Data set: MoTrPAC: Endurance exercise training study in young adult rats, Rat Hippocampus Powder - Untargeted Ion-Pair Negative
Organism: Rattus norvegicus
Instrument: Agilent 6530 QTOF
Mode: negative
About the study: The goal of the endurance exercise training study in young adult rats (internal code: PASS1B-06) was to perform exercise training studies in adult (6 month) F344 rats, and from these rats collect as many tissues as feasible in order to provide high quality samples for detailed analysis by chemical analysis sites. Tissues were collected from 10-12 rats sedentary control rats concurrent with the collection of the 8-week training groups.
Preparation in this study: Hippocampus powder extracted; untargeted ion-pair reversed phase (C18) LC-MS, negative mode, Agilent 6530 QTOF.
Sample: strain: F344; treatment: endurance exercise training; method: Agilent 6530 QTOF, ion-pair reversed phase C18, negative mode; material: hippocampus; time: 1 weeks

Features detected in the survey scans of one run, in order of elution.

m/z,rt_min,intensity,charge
1138.401,1.13,2.1e3,-
1099.451,1.13,1.9e3,2
799.957,1.13,1.9e3,-
715.064,1.13,1.9e3,-
911.041,1.15,3.0e3,-
1139.458,1.15,2.3e3,-
897.012,1.15,2.2e3,-
1125.966,1.15,2.1e3,-
361.139,1.23,3.7e3,-
316.117,1.23,3.6e3,-
242.080,1.23,3.0e3,-
127.052,1.23,2.0e3,-
286.978,1.25,3.5e3,-
794.109,1.25,3.0e3,-
544.082,1.25,2.6e3,-
573.220,1.25,1.7e3,-
979.280,1.25,1.5e3,-
1103.296,1.27,4.8e3,-
591.093,1.27,3.0e3,-
459.141,1.27,2.8e3,-
1061.251,1.27,2.0e3,-
778.137,1.27,1.9e3,-
760.150,1.27,1.2e3,-
852.249,1.28,3.5e3,-
464.078,1.28,1.8e3,-
993.307,1.28,1.3e3,-
364.093,1.30,2.4e3,-
601.203,1.32,4.5e3,-
466.123,1.32,3.5e3,-
664.304,1.32,1.8e3,-
863.341,1.32,1.3e3,-
831.253,1.32,1.1e3,-
1073.393,1.33,3.0e3,1
1037.444,1.33,2.1e3,-
1125.482,1.33,1.4e3,-
538.271,1.33,1.2e3,-
664.214,1.33,1.1e3,-
276.132,1.35,2.5e3,-
407.201,1.35,2.5e3,-
669.338,1.35,2.0e3,-
1193.619,1.35,1.6e3,-
1079.450,1.37,3.8e3,1
1045.011,1.37,3.6e3,-
464.248,1.37,3.6e3,-
589.264,1.37,3.0e3,-
277.059,1.37,2.3e3,-
545.253,1.37,2.0e3,-
333.178,1.37,1.9e3,-
670.265,1.37,1.7e3,-
686.238,1.37,1.7e3,-
283.114,1.38,2.8e3,-
676.320,1.38,1.5e3,-
796.287,1.38,1.4e3,-
772.277,1.38,1.3e3,-
307.074,1.40,2.4e3,-
437.075,1.40,2.3e3,-
169.063,1.40,1.7e3,-
196.029,1.40,1.3e3,-
726.236,1.42,4.2e3,-
496.195,1.42,2.6e3,-
448.094,1.42,2.1e3,-
1060.269,1.43,4.8e3,-
899.186,1.43,3.5e3,-
830.227,1.43,3.3e3,1
506.144,1.43,3.3e3,-
242.080,1.43,3.2e3,-
617.147,1.43,3.0e3,-
1102.315,1.43,2.8e3,-
961.297,1.43,2.7e3,-
835.156,1.43,2.5e3,-
694.139,1.43,2.1e3,-
941.232,1.43,2.0e3,-
889.235,1.43,1.8e3,-
425.147,1.43,1.6e3,-
976.176,1.43,1.6e3,-
716.122,1.43,1.2e3,-
1098.218,1.43,1.2e3,-
608.210,1.43,1.0e3,-
1018.223,1.45,4.5e3,1
971.248,1.45,3.9e3,1
1112.266,1.45,2.9e3,1
1040.203,1.45,2.6e3,-
422.050,1.45,2.5e3,-
59.014,1.45,1.8e3,-
566.163,1.45,1.7e3,-
890.245,1.45,1.7e3,-
998.158,1.45,1.6e3,-
915.157,1.45,1.6e3,-
1197.194,1.45,1.4e3,-
1056.172,1.45,1.4e3,-
1139.177,1.45,1.3e3,-
857.138,1.45,1.2e3,-
1154.310,1.45,1.0e3,-
1169.191,1.47,4.5e3,1
627.098,1.47,4.4e3,1
746.135,1.47,4.3e3,-
318.987,1.47,2.6e3,-
486.079,1.47,2.3e3,-
563.069,1.47,2.3e3,-
173.009,1.47,1.7e3,-
